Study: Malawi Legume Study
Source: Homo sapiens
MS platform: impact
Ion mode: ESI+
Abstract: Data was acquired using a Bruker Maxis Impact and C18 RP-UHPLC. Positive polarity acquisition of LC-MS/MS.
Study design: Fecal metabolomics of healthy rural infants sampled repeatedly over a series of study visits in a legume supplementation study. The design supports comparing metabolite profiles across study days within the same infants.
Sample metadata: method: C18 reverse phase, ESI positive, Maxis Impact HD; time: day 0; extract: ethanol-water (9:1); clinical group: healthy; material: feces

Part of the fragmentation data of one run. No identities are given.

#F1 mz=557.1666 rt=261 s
mz         abundance
=====================
145.0238   0.087
155.1007   0.084
169.0460   0.248
177.0545   1.000
178.0580   0.210
199.1476   0.109
291.1286   0.087
303.0921   0.253
345.0955   0.387
443.0208   0.084
446.8107   0.117
471.1821   0.131
481.5557   0.087
504.3136   0.183
521.2858   0.093
522.3340   0.202
540.3494   0.117
557.1613   0.163

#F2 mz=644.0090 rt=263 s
mz         abundance
=====================
90.9748    0.108
119.0849   0.086
128.0421   0.089
176.9715   0.089
227.0992   0.086
248.0246   0.096
263.0883   0.093
307.8631   0.086
312.1362   0.089
345.1312   0.105
383.7797   0.089
415.0776   0.086
486.1639   0.120
532.8001   0.099
592.6708   0.089
597.0095   0.108
641.5036   0.179
644.0164   1.000

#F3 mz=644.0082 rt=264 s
mz         abundance
=====================
133.0637   0.073
162.1014   0.071
177.0569   0.080
181.0484   0.069
191.7877   0.083
195.0169   0.080
267.1009   0.083
331.2224   0.071
339.1062   0.080
368.3101   0.090
443.1245   0.078
503.2428   0.071
580.0039   0.080
598.0606   0.076
603.5159   0.073
622.0355   0.106
642.3333   0.090
644.0116   1.000

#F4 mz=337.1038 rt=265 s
mz         abundance
=====================
109.0451   0.076
117.9969   0.094
151.0418   0.115
181.0560   0.090
198.0073   0.094
254.2034   0.090
272.9267   0.083
277.0442   0.083
293.0139   0.083
301.1557   0.115
301.1978   0.076
308.9037   0.111
310.9025   0.073
312.8974   0.073
313.2103   0.083
321.2151   0.097
331.2223   0.122
337.1065   1.000

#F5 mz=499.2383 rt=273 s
mz         abundance
=====================
88.0399    0.151
119.0758   0.106
131.0838   0.154
150.1347   0.147
191.0421   0.185
192.0741   0.110
201.9414   0.116
237.0265   0.130
279.0577   0.233
291.0414   0.116
313.2018   0.116
381.0702   0.219
396.1183   0.158
423.0822   0.199
441.0925   0.134
496.9247   0.110
497.0950   0.209
499.2372   1.000

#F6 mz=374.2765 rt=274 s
mz         abundance
=====================
79.0519    0.091
109.1029   0.072
117.9985   0.064
135.1181   0.080
167.1062   0.081
199.1499   0.129
245.1500   0.099
246.1540   0.087
254.2018   0.099
255.1749   0.104
287.2016   0.074
294.1146   0.074
317.9849   0.076
337.2085   0.121
342.1793   0.068
355.2644   1.000
356.2658   0.214
374.2783   0.112

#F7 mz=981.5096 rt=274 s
mz         abundance
=====================
183.1495   0.102
234.1360   0.065
257.1275   0.074
288.7503   0.066
347.0944   0.087
348.0995   0.128
364.0923   0.102
365.1042   0.094
461.1185   0.074
523.1298   0.294
657.3903   0.076
836.0223   0.060
880.8040   0.060
953.4794   0.061
977.5474   0.071
978.1873   0.073
979.4861   0.186
981.5040   1.000

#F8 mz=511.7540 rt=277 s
mz         abundance
=====================
129.0513   0.037
147.1175   0.034
158.9955   0.036
161.1322   0.039
189.0087   0.032
219.0168   0.051
279.0393   0.104
293.0219   0.033
335.0295   0.056
425.0964   0.067
481.0844   0.116
491.2419   0.084
491.7411   0.076
500.2466   1.000
500.7474   0.407
501.2516   0.193
502.2455   0.041
511.7597   0.080

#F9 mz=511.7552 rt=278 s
mz         abundance
=====================
119.0861   0.060
135.1187   0.047
147.1146   0.045
161.1370   0.074
201.0052   0.061
219.0193   0.053
237.0345   0.050
279.0406   0.120
414.3044   0.044
425.0932   0.053
481.0905   0.167
482.0839   0.039
491.2432   0.149
491.7497   0.046
500.2485   1.000
500.7477   0.703
501.2479   0.194
511.7601   0.071

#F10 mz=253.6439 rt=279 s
mz         abundance
=====================
93.0691    0.457
95.0879    0.714
113.9876   0.886
123.1171   0.743
135.0747   0.329
135.1116   0.829
140.0370   0.700
147.1191   0.371
150.0042   0.543
168.0191   1.000
184.0656   0.357
197.1351   0.657
207.9284   0.671
211.1375   0.443
213.1630   0.429
217.1207   0.500
236.1412   0.457
237.1472   0.371

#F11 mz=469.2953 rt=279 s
mz         abundance
=====================
175.1477   0.053
201.1622   0.141
215.1789   0.092
321.2584   0.053
339.2665   0.108
340.2704   0.073
414.3015   1.000
415.3025   0.295
416.3076   0.072
426.2705   0.140
432.3064   0.178
433.3122   0.058
442.2843   0.055
444.2773   0.059
451.2883   0.124
452.2479   0.132
453.2536   0.059
462.2910   0.067

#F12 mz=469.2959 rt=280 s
mz         abundance
=====================
161.1325   0.062
163.1531   0.057
175.1483   0.087
177.1264   0.068
201.1648   0.116
215.1787   0.061
321.2581   0.056
339.2667   0.105
414.2619   0.078
414.2999   1.000
415.3000   0.212
426.2675   0.149
427.2761   0.054
432.3073   0.137
444.2811   0.103
451.2863   0.071
452.2492   0.118
454.2849   0.112

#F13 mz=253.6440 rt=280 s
mz         abundance
=====================
83.0838    0.427
113.9837   0.677
122.1013   0.338
159.1251   0.471
168.0208   1.000
180.0990   0.383
189.1629   0.324
195.0660   0.383
199.0399   0.559
208.1231   0.412
217.1305   0.883
217.1985   0.441
220.1409   0.397
245.1213   0.441
245.1418   0.912
248.2526   0.353

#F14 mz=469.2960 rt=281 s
mz         abundance
=====================
147.1154   0.110
201.1602   0.163
215.1800   0.067
239.1798   0.067
321.2575   0.138
339.2721   0.086
397.2711   0.083
414.2428   0.113
414.3011   1.000
415.3072   0.253
416.3051   0.121
427.2747   0.069
432.3094   0.133
444.2842   0.087
445.2832   0.090
451.7846   0.100
452.2504   0.134
454.2960   0.153

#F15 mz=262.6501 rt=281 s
mz         abundance
=====================
81.0596    0.412
121.1094   0.382
131.0889   0.647
150.0082   1.000
153.0802   0.500
163.1472   0.382
168.0207   0.794
179.1847   0.603
189.1600   0.647
195.1195   0.500
203.1855   0.500
204.0995   0.441
245.1927   0.485
245.2189   0.397
253.0003   0.456
256.1484   0.765
256.3195   0.515
261.1391   0.471

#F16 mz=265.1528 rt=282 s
mz         abundance
=====================
113.9866   0.080
121.0983   0.108
131.9980   0.110
149.1294   0.122
161.1311   0.106
168.0220   0.231
175.1464   0.070
208.1237   0.086
211.1101   0.116
217.1274   0.187
224.1469   0.068
244.7211   0.070
245.1410   0.347
250.0649   0.070
252.0807   0.078
254.1459   1.000
256.1453   0.147
263.1498   0.219

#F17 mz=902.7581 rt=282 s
mz         abundance
=====================
120.0795   0.092
134.1020   0.092
169.0977   0.109
175.1526   0.114
188.1083   0.097
201.1608   0.111
217.1269   0.109
228.1290   0.099
279.1630   0.104
339.2639   0.191
340.2745   0.116
414.2994   1.000
415.3002   0.409
432.3113   0.511
433.3074   0.196
450.3141   0.692
451.3348   0.143
899.6308   0.121

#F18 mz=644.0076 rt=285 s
mz         abundance
=====================
170.9579   0.091
185.0514   0.091
232.9519   0.076
305.0540   0.091
356.0715   0.082
401.2230   0.076
414.4429   0.085
420.7314   0.085
427.1092   0.094
493.7341   0.076
539.3990   0.108
563.0755   0.076
600.0340   0.085
615.8483   0.079
617.0075   0.076
635.1519   0.091
640.9968   0.147
644.0126   1.000

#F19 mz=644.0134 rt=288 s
mz         abundance
=====================
121.0903   0.097
179.0596   0.135
221.2279   0.086
351.9914   0.093
356.9702   0.086
370.9607   0.090
375.9122   0.118
385.0254   0.086
410.9630   0.083
464.5092   0.093
484.2121   0.100
488.2845   0.121
561.9830   0.097
579.1211   0.086
586.8002   0.131
605.2802   0.100
619.5471   0.114
644.0131   1.000

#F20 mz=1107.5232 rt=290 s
mz         abundance
=====================
156.0689   0.065
261.1160   0.061
283.1394   0.065
347.0930   0.094
385.1806   0.082
449.0515   0.061
523.1301   0.200
541.1298   0.072
566.3331   0.063
620.7211   0.061
622.0275   0.072
656.3629   0.068
787.7369   0.068
799.4600   0.078
956.1434   0.084
1031.8604  0.065
1093.5154  0.084
1107.5371  1.000

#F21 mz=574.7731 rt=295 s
mz         abundance
=====================
95.0839    0.120
123.1213   0.104
127.0381   0.185
145.0487   0.088
201.0092   0.098
219.0165   0.111
261.0327   0.077
279.0388   0.322
425.0952   0.094
481.0785   0.239
482.0924   0.172
554.2538   0.163
563.2629   1.000
563.7656   0.775
564.2697   0.243
564.7627   0.141
572.0402   0.078
574.7695   0.195

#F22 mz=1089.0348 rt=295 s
mz         abundance
=====================
85.0271    0.146
145.0535   0.368
185.0382   0.155
299.0702   0.108
311.1748   0.130
331.1022   0.331
405.3435   0.121
415.1239   0.149
423.3785   0.149
445.1380   0.220
489.1271   0.272
507.1341   1.000
508.1330   0.306
509.1415   0.115
756.1539   0.130
1003.1274  0.152
1056.3435  0.127
1058.7644  0.108

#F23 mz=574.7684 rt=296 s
mz         abundance
=====================
127.0384   0.271
201.0044   0.133
203.1791   0.090
207.0107   0.095
219.0261   0.090
237.0294   0.098
261.0300   0.121
279.0393   0.202
423.3618   0.092
425.0940   0.119
481.0818   0.307
554.2517   0.104
563.2639   1.000
563.7635   0.556
564.2670   0.123
564.7668   0.147
565.2411   0.097
574.7705   0.111

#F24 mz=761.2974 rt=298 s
mz         abundance
=====================
130.0670   0.057
136.9223   0.073
140.0659   0.111
184.0796   0.103
203.0552   0.059
225.1041   0.079
226.0899   0.071
227.0958   0.096
275.0504   0.065
297.1200   0.059
299.1379   1.000
300.1446   0.149
347.2279   0.079
356.9814   0.063
475.1736   0.600
476.1725   0.174
512.5482   0.065
557.3474   0.063

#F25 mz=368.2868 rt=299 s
mz         abundance
=====================
85.0286    1.000
97.0961    0.433
146.0274   0.351
155.0102   0.284
172.9499   0.284
179.1440   0.284
181.0011   0.284
191.0427   0.473
221.1556   0.338
236.1411   0.433
306.0995   0.365
317.9939   0.729
318.8878   0.297
319.2484   0.338
349.0189   0.513
350.0619   0.757
364.0123   0.446
365.4504   0.433

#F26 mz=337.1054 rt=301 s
mz         abundance
=====================
84.0797    0.081
127.0149   0.094
155.1098   0.078
167.0836   0.063
169.0953   0.056
214.9637   0.072
215.1767   0.072
216.9947   0.081
239.0034   0.075
251.8745   0.069
294.1703   0.072
313.2052   0.081
314.1112   0.085
315.9103   0.094
331.2218   0.060
333.8618   0.088
335.2180   0.075
337.1019   1.000

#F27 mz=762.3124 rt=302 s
mz         abundance
=====================
140.0698   0.050
161.0630   0.048
182.1002   0.050
229.1320   0.058
240.1290   0.052
255.1092   0.048
299.1402   0.704
300.1427   0.206
457.1528   0.052
475.1335   0.166
475.1711   1.000
476.1861   0.151
488.3008   0.055
492.0212   0.053
594.9382   0.058
628.9869   0.058
758.5676   0.055
760.0793   0.058

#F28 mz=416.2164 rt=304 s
mz         abundance
=====================
81.0341    0.043
85.0274    0.076
109.0985   0.043
119.0847   1.000
120.0838   0.062
129.0635   0.103
135.0776   0.114
136.0852   0.050
263.9263   0.045
264.2425   0.045
291.2337   0.047
312.7014   0.052
317.1570   0.052
331.2369   0.065
340.2287   0.057
373.9112   0.067
375.0199   0.062
410.5031   0.050

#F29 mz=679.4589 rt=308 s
mz         abundance
=====================
77.0370    0.052
127.0772   0.061
163.1502   0.068
197.0836   0.054
231.0059   0.056
299.2560   0.074
337.3301   0.061
351.2193   0.059
400.0942   0.054
474.5497   0.063
517.4504   0.063
590.6353   0.095
619.1384   0.061
642.0191   0.065
652.1820   0.059
670.2553   0.054
676.3115   0.077
679.4559   1.000

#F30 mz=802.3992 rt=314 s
mz         abundance
=====================
116.0399   0.076
220.0241   0.134
303.2810   0.079
337.2764   0.634
338.2724   0.134
440.2136   0.104
443.1613   0.079
556.3025   0.296
557.3132   0.139
586.3171   0.127
587.3041   0.157
604.3084   0.093
748.3777   0.174
748.5393   0.095
749.3837   0.076
766.3727   0.208
784.3737   0.104
802.3961   1.000
